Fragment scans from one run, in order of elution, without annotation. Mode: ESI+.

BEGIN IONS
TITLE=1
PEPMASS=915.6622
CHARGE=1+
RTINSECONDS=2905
469.3269 100
286.9894 51
153.1962 5
657.6049 5
712.8718 5
686.2617 5
198.7683 4
554.3304 4
128.1174 4
137.0968 4
595.1066 4
625.8129 4
215.9917 4
634.1231 4
339.3759 4
END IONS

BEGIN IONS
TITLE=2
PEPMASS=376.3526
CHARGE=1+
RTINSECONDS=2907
376.3539 100
97.9118 2
324.2980 2
93.9388 2
265.9646 2
159.1119 2
365.0184 2
335.3433 2
369.1979 2
END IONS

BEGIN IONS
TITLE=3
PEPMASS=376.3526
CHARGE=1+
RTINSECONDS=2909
358.3257 100
359.4419 83
318.2830 22
341.1996 19
332.2327 19
319.1747 17
331.3631 17
293.3025 15
334.3590 15
333.2167 15
255.2551 13
330.1906 13
95.0370 11
317.2228 9
289.2979 9
100.1385 8
123.0684 8
193.1657 8
283.0829 8
271.2821 8
209.9832 8
137.0171 8
END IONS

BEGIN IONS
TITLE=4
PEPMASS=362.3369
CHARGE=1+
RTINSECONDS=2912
344.3371 100
302.2385 20
305.2944 20
345.3002 19
340.8293 18
303.2312 17
320.2121 17
243.0679 15
282.1805 13
137.0964 12
301.2039 10
176.1610 10
275.2560 8
95.1050 6
203.1231 6
248.1467 6
330.3308 6
152.0983 6
244.0169 5
END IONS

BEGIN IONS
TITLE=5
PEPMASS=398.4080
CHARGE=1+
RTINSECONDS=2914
380.4365 100
381.3046 91
299.2014 90
338.3526 30
199.1281 19
363.4186 10
310.3789 10
340.3112 10
181.1427 9
256.2295 8
240.2793 8
296.3374 7
309.3103 7
251.2773 7
298.3047 7
268.3214 7
356.3337 7
371.4152 7
331.2550 7
314.3233 6
339.2961 6
321.3553 6
END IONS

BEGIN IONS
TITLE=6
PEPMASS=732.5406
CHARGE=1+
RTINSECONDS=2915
183.9729 100
184.9502 24
185.9610 11
714.6821 3
715.5350 2
591.6182 2
END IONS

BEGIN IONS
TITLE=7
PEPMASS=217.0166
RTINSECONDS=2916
157.0056 100
173.0191 58
199.1101 52
155.0103 42
175.8953 12
111.0605 11
189.1471 9
198.1176 9
175.0976 7
200.1107 6
115.0387 6
129.0355 6
158.0013 6
135.0214 5
114.1056 5
155.9950 3
147.1130 3
171.1192 2
END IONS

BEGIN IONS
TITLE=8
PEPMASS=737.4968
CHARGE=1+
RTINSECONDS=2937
596.5756 100
719.7397 50
679.6037 43
678.7119 35
720.5076 32
184.0458 29
639.5673 29
677.6860 19
552.7285 18
718.8259 15
185.1196 14
483.4959 14
702.7972 11
700.7285 10
613.6355 10
451.4929 9
377.3141 8
649.4576 8
681.4411 8
482.3514 8
521.7555 7
425.4288 7
END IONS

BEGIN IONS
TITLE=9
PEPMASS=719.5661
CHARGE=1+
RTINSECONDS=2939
183.9537 100
701.6253 17
184.9414 4
483.4127 4
702.5083 3
700.9554 2
END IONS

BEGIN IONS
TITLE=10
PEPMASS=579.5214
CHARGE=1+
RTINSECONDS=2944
265.2242 100
266.2304 100
239.1873 49
240.1715 41
322.2782 32
504.5560 24
267.3064 17
247.2272 17
248.2609 16
321.2965 16
561.5665 12
137.0237 10
135.0294 10
165.0981 10
149.0156 9
222.2062 8
151.0858 8
241.1880 7
123.0969 7
166.0726 6
522.5994 6
505.5690 6
END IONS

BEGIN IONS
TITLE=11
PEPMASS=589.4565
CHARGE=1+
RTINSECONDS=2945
313.2201 100
571.4960 48
531.4418 26
327.2794 15
529.5773 9
572.4607 8
259.2759 8
515.5601 4
251.2969 4
543.4301 4
284.2950 4
570.3008 3
561.5037 3
547.5839 3
265.2790 3
239.1706 3
319.2683 3
557.4710 3
321.3112 3
573.0825 3
135.0984 3
545.4333 3
END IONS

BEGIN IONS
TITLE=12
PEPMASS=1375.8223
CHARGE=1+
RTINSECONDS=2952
1357.9720 100
1119.4889 41
1247.8402 39
1305.6414 34
882.9153 31
1340.3384 31
1358.8232 30
670.3763 28
860.9548 27
1225.8414 26
836.7361 22
1042.3496 21
1010.8750 19
1139.9351 19
859.7533 18
811.6813 17
1026.0438 16
1332.2697 16
1184.1892 16
1064.1078 15
845.1559 15
782.0657 14
END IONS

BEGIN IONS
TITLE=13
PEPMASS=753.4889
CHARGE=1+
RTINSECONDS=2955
146.9813 100
184.0727 80
570.4543 64
569.4517 44
548.4744 31
547.4688 25
694.4467 18
693.4399 11
185.0768 8
192.8549 4
168.9726 4
530.3091 3
303.0687 3
665.1923 3
268.8804 3
651.3396 3
375.3415 3
104.9985 3
523.6102 3
555.0694 3
343.3285 3
267.2129 3
END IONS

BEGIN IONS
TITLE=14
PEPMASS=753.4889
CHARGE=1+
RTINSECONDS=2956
694.4895 100
693.4260 28
570.5613 18
735.5129 8
695.5459 7
569.5009 6
183.9605 5
736.5852 3
647.3899 3
734.6083 2
711.5634 2
END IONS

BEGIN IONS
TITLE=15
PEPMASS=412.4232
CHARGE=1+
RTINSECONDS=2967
301.1398 100
300.3253 28
189.0150 23
394.4030 18
171.0056 13
217.0171 9
218.0208 8
170.8845 6
154.1750 5
336.0308 5
109.0996 5
338.3402 5
384.4056 5
383.4152 5
390.1464 5
102.9923 4
96.1230 4
END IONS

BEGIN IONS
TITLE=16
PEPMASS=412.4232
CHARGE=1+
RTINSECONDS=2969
394.3832 100
301.1196 93
395.3203 73
300.2942 30
338.3488 28
352.3310 23
218.0633 21
396.2403 13
340.3251 10
216.9530 9
189.0477 9
336.8157 9
384.4384 8
370.3373 8
325.1827 7
377.2771 7
335.2408 7
282.3238 6
354.3674 6
329.2997 6
339.2108 6
138.9637 6
END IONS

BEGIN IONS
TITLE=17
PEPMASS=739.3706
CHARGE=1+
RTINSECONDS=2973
722.3740 100
721.2373 9
265.2574 5
365.2783 5
598.5869 4
603.6412 4
475.3373 4
383.4314 3
681.5798 3
347.3959 3
679.6675 3
680.6267 2
303.2824 2
END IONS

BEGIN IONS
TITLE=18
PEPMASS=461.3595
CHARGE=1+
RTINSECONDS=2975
289.0859 100
303.1455 94
141.0599 70
155.0591 66
99.0428 38
307.1706 33
85.0550 31
321.2010 26
148.9564 12
113.0283 11
83.0360 5
301.8363 3
443.4713 3
END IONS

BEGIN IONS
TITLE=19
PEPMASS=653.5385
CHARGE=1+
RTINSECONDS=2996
635.6091 100
636.5118 81
342.3473 57
341.2655 54
595.4939 23
369.3470 22
265.2112 20
201.2016 20
142.9778 19
593.5243 17
267.1224 14
371.4069 14
339.3771 13
597.3838 13
145.0993 12
181.1042 11
185.0765 11
187.1553 11
397.3789 10
175.1569 10
227.2065 9
577.4471 9
END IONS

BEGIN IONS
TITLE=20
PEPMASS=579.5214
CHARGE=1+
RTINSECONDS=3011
266.2458 100
265.2582 87
239.2246 52
240.2043 43
322.3302 42
504.5623 31
321.2999 31
248.3121 21
247.2464 19
267.2295 18
561.5136 13
151.0745 12
135.0518 11
505.5652 10
137.0424 9
149.0702 8
165.0893 8
123.1056 7
241.2412 7
237.2061 7
163.0762 6
221.2027 6
END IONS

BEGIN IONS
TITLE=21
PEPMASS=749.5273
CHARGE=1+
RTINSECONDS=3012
731.6924 100
577.6660 81
184.0759 67
691.6597 51
564.6924 45
651.7290 42
732.5916 24
689.4769 24
608.5845 23
713.8277 22
392.4578 22
497.4465 22
673.7651 21
550.7606 19
364.2925 18
673.0579 15
650.6156 15
690.3863 14
341.2814 12
185.1069 12
661.6201 12
365.3245 11
END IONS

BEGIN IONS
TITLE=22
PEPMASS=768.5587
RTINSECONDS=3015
183.9485 100
627.5975 47
709.5198 29
750.5203 28
361.3226 14
710.5936 11
408.3990 8
751.7410 7
645.6108 7
670.6302 6
708.8011 5
733.4847 5
626.6030 5
236.0347 5
679.5017 4
310.3496 4
653.6476 4
755.1127 4
751.1262 3
585.4674 3
759.5812 3
364.2496 3
END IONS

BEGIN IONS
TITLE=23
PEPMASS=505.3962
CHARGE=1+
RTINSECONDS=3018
487.4621 100
488.3802 22
447.3792 19
445.2475 16
497.0286 14
486.5340 8
459.4843 8
429.3385 6
428.3473 6
469.4062 5
379.2893 5
375.2458 5
423.0537 5
365.2630 4
122.9961 4
349.3707 4
448.5456 4
407.4778 4
338.9850 3
477.4896 3
317.3414 3
371.3840 3
END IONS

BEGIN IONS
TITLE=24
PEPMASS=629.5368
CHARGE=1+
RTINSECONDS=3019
342.3575 100
341.3571 65
343.3343 42
270.2368 6
269.2243 5
203.1403 3
204.2018 3
396.3340 2
344.2679 2
END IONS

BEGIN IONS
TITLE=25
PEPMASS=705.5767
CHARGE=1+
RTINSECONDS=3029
184.0729 100
185.0765 27
186.0772 11
124.9995 3
END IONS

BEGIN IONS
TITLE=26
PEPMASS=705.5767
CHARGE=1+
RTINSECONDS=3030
183.9669 100
184.9560 28
687.6050 12
185.9526 10
686.5684 4
END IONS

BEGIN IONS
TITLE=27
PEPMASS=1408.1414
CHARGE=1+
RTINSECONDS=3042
704.6696 100
703.7479 94
887.6959 81
886.7268 54
705.6338 26
888.6804 24
718.6859 4
717.6786 3
686.6908 3
685.7136 2
END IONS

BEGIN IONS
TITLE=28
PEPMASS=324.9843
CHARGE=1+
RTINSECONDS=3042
307.1518 100
265.0695 34
267.1990 12
281.2227 9
123.0716 9
289.2299 9
279.2291 7
193.1440 6
251.1668 6
282.3008 6
226.1895 6
297.2838 5
308.2624 5
157.0744 5
227.1622 4
237.0733 4
125.0324 4
139.0912 4
137.1684 4
223.0129 4
288.3606 3
127.1051 3
END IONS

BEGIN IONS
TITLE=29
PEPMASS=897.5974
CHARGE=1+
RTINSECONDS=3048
703.6703 100
712.6359 62
879.6088 40
637.6459 18
713.6422 17
810.5688 16
837.6882 15
838.9749 15
799.6497 14
341.3481 13
880.8666 13
768.8168 10
489.2417 8
821.8107 8
527.3282 8
447.6949 8
429.3776 7
862.7255 7
840.0153 7
823.9189 7
852.2886 7
451.5265 6
END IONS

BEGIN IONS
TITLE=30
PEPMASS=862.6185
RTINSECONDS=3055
844.6782 100
520.5373 52
677.5814 37
538.4874 15
651.6724 10
700.5584 2
682.6805 2
845.6896 2
END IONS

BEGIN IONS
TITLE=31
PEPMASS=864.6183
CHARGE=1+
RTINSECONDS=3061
653.6487 100
806.6629 21
846.7560 17
679.7095 13
540.7252 8
702.8364 3
604.7433 3
847.7147 3
805.5897 2
677.6965 2
END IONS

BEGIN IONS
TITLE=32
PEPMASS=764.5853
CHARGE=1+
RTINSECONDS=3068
706.5869 100
579.6064 46
623.5673 23
578.5558 8
666.5240 7
577.5683 6
183.9979 6
END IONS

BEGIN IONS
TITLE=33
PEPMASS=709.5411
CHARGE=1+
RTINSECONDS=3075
184.0727 100
185.0763 35
186.0771 26
124.9994 3
187.0806 3
END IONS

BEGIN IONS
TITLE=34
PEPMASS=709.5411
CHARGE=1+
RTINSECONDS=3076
184.0073 100
184.9932 39
186.0055 24
187.0091 2
END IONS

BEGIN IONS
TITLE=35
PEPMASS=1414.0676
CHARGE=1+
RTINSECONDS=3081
707.6199 100
706.6986 88
708.5793 22
721.6306 15
720.6372 12
890.6985 7
889.7194 4
722.6148 4
1354.0719 4
1355.0396 2
END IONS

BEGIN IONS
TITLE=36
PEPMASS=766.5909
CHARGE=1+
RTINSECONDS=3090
184.0727 100
146.9814 53
561.4846 16
668.4589 13
583.4683 12
185.0765 10
124.9996 5
95.0850 4
109.1006 3
186.0765 3
123.1164 3
171.1373 3
121.1006 2
93.0691 2
133.1018 2
END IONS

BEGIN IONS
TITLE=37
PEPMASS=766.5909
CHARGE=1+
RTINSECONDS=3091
707.5358 100
625.5610 50
708.5797 50
583.5335 20
668.5334 18
184.0011 8
748.5839 6
624.6761 5
749.6793 4
623.5926 3
584.5375 3
375.3608 2
728.7399 2
END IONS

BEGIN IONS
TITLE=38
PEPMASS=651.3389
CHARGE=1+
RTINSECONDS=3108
634.3987 100
295.2750 99
322.0278 56
633.7589 26
277.2929 12
341.3409 10
632.8324 7
371.1638 4
631.7990 4
294.3210 3
595.4013 3
181.1049 2
179.0757 2
END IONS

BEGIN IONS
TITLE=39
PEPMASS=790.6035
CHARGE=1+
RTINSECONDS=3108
732.5995 100
605.5737 94
649.5490 59
183.9501 23
604.5883 12
603.5634 9
692.4913 8
731.9446 7
772.6178 6
790.5922 3
730.6967 2
591.5647 2
END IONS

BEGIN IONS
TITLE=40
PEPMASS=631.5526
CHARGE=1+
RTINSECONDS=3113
346.2924 100
345.3015 73
347.2947 27
290.2234 26
289.2269 22
267.2389 20
556.5855 18
163.0789 18
272.2546 17
268.2303 17
613.6264 14
271.2056 14
189.1368 13
342.3270 13
201.1117 11
327.2732 11
187.1728 11
164.0546 11
328.3075 10
147.1095 10
341.4217 10
177.1819 10
END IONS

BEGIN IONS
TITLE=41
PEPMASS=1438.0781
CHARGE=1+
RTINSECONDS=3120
732.5759 100
706.5813 91
746.6202 15
720.5775 13
915.6448 6
889.6101 5
1379.0337 5
733.5782 2
END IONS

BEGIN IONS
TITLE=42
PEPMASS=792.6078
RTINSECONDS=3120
184.0728 100
146.9815 22
609.4817 16
185.0766 9
587.5008 8
186.0777 3
124.9994 3
733.4771 2
END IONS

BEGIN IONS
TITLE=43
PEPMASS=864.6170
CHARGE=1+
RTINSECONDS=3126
540.5982 100
806.6302 76
679.7174 27
653.6120 23
702.8021 9
846.8959 8
522.6532 8
805.7520 3
763.6204 3
754.7172 3
723.2410 2
END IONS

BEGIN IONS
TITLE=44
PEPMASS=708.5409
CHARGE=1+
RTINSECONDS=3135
184.0727 100
185.0764 28
186.0770 15
124.9994 3
END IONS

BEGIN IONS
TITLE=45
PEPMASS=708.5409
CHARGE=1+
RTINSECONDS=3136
183.9977 100
184.9544 31
185.9608 16
690.6099 4
END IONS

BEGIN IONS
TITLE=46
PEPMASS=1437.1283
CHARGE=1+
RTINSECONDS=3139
732.6176 100
915.6403 97
705.6372 62
746.6313 10
706.6270 6
733.5680 5
916.6638 5
719.6387 4
888.6571 2
END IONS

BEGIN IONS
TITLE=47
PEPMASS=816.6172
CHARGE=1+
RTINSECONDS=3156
631.6413 100
757.5362 88
758.7322 39
718.5491 30
184.0653 27
629.5898 18
799.8033 16
630.6642 14
633.6602 12
798.7643 10
756.8387 7
632.3064 4
675.7142 4
754.8723 3
522.6527 3
603.6880 3
780.7449 2
605.8303 2
756.0179 2
END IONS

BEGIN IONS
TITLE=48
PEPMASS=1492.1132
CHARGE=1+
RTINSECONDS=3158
184.0728 100
185.0764 12
124.9995 12
98.9837 4
186.0772 3
END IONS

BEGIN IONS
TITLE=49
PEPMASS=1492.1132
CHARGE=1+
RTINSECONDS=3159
759.6369 100
733.6332 87
760.6173 68
732.6044 62
758.6274 56
734.6291 48
773.7099 17
747.6284 13
1433.0775 11
774.7499 10
746.6589 9
772.7386 8
748.6483 8
943.7139 6
916.7189 6
942.7179 5
917.6383 3
941.6259 3
915.6719 3
END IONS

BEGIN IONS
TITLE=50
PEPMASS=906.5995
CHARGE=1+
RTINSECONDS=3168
846.5633 100
650.3696 48
526.4247 39
888.8183 35
847.6459 28
429.0801 20
848.3624 18
527.5121 15
889.7501 14
308.1035 13
341.1038 13
478.5001 12
754.6579 8
766.6085 8
787.5707 8
629.6674 8
872.3000 7
549.7058 6
824.6219 6
839.7414 6
590.4465 6
480.4332 6
END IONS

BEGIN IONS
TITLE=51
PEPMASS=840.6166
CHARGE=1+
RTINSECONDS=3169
655.5912 100
782.6017 36
654.6132 14
653.5922 9
629.6779 5
641.5257 3
822.6933 3
781.6385 3
699.5811 2
END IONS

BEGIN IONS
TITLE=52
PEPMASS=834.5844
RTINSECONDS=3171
184.0064 100
184.9747 26
649.6072 18
186.0057 10
747.5683 7
627.5964 4
736.6888 2
END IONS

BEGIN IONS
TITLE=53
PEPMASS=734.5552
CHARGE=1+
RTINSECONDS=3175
184.0406 100
185.0162 28
186.0400 11
END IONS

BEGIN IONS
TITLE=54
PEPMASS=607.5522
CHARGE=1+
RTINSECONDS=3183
265.2700 100
266.2654 100
267.2729 53
268.2557 36
322.3132 24
532.6390 22
247.2554 21
248.2525 19
321.3542 18
533.6314 13
135.0413 10
149.0928 10
323.3205 7
151.0769 7
137.0525 7
250.2726 7
550.6047 6
165.1968 6
136.0453 6
551.5383 5
163.1005 5
138.1254 4
END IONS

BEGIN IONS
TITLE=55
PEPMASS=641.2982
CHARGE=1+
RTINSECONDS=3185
624.2125 100
267.1847 76
339.9719 34
622.8659 6
249.2945 5
END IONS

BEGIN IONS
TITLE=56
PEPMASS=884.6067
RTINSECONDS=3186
824.5827 100
825.7145 46
502.4554 31
628.3995 29
866.8289 24
504.3133 15
630.4509 15
604.3928 13
184.0234 12
478.4681 12
605.6105 12
476.4593 10
503.4852 9
867.7439 8
575.6943 7
826.7398 7
602.3558 7
603.3667 5
699.7340 5
629.2866 5
310.1430 5
698.7719 5
END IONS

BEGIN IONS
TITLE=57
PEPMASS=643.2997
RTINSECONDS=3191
626.2549 100
267.2063 43
269.2462 16
268.2292 16
341.9848 15
625.1472 12
340.0439 9
340.9758 5
624.1630 4
249.2416 3
END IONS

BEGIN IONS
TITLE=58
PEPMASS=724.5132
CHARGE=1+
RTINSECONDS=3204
365.2358 100
364.2505 80
366.2272 46
360.2457 36
706.5262 29
361.2480 22
359.2305 21
705.5609 16
183.9965 6
599.4904 6
185.0670 3
267.2603 3
266.2324 2
185.9910 2
END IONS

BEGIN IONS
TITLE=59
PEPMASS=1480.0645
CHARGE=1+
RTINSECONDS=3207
759.6211 100
721.6331 79
760.6183 63
720.6082 57
758.6334 51
722.6157 46
734.7010 14
1421.0959 13
773.6913 13
735.7345 11
904.7209 8
772.6068 8
774.6168 7
942.7238 6
736.6545 6
943.6991 6
905.7667 5
746.6467 4
903.6448 3
748.7437 3
733.7053 3
941.8787 3
END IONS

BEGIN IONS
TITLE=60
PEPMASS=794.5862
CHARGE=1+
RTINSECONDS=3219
183.9693 100
653.6000 60
184.9795 25
609.7098 25
712.6248 23
607.6196 18
651.6324 16
735.5416 13
652.7074 12
605.7258 9
751.6546 7
185.9730 7
608.6648 6
736.6461 5
611.5113 4
776.7909 3
606.7740 3
776.1730 3
650.7083 3
759.1531 2
END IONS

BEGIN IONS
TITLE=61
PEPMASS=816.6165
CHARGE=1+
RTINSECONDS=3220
631.6128 100
605.5934 94
758.6384 37
757.6158 34
718.5496 20
630.6816 13
629.6462 13
184.0016 12
675.6339 9
799.7004 7
798.7059 6
756.6552 5
617.7039 4
773.3669 3
760.6436 2
502.4378 2
END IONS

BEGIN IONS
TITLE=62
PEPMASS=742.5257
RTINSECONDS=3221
184.0729 100
601.5080 98
314.2766 22
146.9816 17
313.2729 17
559.4681 16
683.4599 15
600.5052 12
315.2791 11
537.4858 9
742.5340 9
599.5027 8
203.1791 4
204.1823 3
239.2366 2
95.0850 2
119.0852 2
END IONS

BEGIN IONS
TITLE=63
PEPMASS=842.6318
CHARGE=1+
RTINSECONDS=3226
657.6518 100
784.6288 29
183.9747 20
656.6690 19
655.6246 12
783.5765 9
824.5612 6
782.6554 4
END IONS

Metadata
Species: Homo sapiens
Acquired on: LTQ Orbitrap Velos
This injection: treatment: MERS-CoV delta35 mutant infection; material: Calu-3 2B4 cells; method: lipidomics, positive mode; time: 0 hours
Project: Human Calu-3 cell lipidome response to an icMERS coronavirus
